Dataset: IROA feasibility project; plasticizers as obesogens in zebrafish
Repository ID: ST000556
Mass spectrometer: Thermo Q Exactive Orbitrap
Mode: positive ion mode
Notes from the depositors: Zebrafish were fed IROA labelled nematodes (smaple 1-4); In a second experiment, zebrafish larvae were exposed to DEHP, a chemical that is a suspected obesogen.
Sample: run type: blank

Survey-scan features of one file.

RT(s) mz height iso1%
928 102.535 2.9e4 -
928 84.057 4.3e4 -
928 111.522 2.9e4 -
928 83.056 2.5e4 -
929 438.233 1.9e4 -
929 399.214 1.7e4 -
929 998.293 1.6e4 -
929 279.158 1.0e5 21
930 407.278 6.0e4 -
930 83.040 3.2e4 -
930 167.034 3.1e4 -
930 226.097 1.9e4 -
930 704.204 1.8e4 -
930 251.047 8.7e4 15
930 97.076 5.8e4 -
930 363.172 2.6e4 -
930 87.092 1.8e4 -
930 429.261 6.0e4 27
930 102.535 2.9e4 -
930 408.281 2.2e4 -
930 235.206 2.1e4 -
930 389.266 2.0e4 -
931 90.526 8.5e4 -
931 81.045 5.9e4 -
931 702.216 3.8e4 -
931 113.071 2.1e4 -
931 84.057 4.2e4 -
931 102.068 1.6e4 -
932 90.526 8.7e4 -
932 703.214 2.8e4 -
932 314.267 2.6e4 -
932 297.241 2.1e4 -
933 628.193 2.5e4 52
933 102.535 2.3e4 -
933 90.976 1.1e5 -
933 286.309 4.7e4 -
933 459.244 4.6e4 -
933 84.058 4.3e4 -
933 722.577 1.8e4 -
933 85.076 9.5e4 -
